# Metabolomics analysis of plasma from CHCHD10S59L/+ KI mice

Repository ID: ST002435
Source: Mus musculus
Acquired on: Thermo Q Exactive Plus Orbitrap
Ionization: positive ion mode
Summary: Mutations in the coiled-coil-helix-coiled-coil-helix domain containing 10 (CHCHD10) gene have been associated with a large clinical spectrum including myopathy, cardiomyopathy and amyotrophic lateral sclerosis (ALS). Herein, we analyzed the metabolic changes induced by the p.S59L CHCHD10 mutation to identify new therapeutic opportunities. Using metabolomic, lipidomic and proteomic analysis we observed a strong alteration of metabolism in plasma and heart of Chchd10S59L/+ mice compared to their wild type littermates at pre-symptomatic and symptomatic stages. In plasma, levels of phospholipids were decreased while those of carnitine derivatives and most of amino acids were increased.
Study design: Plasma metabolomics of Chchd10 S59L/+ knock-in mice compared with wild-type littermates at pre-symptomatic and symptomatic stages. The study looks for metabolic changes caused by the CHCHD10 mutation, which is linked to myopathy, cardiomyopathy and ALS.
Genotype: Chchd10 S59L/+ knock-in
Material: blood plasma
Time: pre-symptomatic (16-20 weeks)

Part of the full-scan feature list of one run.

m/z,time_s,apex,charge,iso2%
144.983,740,6.7e5,-,-
410.195,740,4.7e5,-,-
314.147,740,4.0e5,-,-
450.190,741,4.0e5,1,-
565.327,743,4.4e5,1,-
414.190,744,1.9e6,1,3
248.114,746,1.7e6,1,-
408.179,746,1.5e6,1,3
288.156,746,4.3e5,1,-
130.050,747,1.1e6,1,-
452.206,748,6.9e5,1,-
455.774,748,1.2e6,2,-
86.061,749,5.5e5,-,-
184.170,749,3.9e5,1,-
61.041,749,5.3e5,-,-
486.824,749,3.8e5,-,-
315.153,751,4.3e5,1,-
422.195,751,1.7e6,1,4
196.061,751,5.3e5,1,-
114.092,752,5.1e5,-,-
436.174,755,4.4e5,1,-
441.758,756,3.8e5,2,-
427.742,757,1.2e6,2,-
448.766,757,1.1e6,2,-
489.769,758,3.5e5,2,-
112.076,758,5.5e5,-,-
480.201,759,5.2e5,1,-
314.147,759,3.5e5,-,-
212.044,759,6.7e5,-,-
114.067,762,2.1e6,-,-
244.166,762,8.9e5,1,-
266.160,762,6.0e5,1,-
230.151,763,2.3e6,1,-
424.174,763,4.3e5,1,-
400.174,765,5.2e5,1,-
394.164,765,1.5e6,1,-
434.750,767,1.5e6,1,-
482.216,767,6.0e5,1,-
454.185,767,5.0e5,1,-
104.108,769,8.5e5,-,-
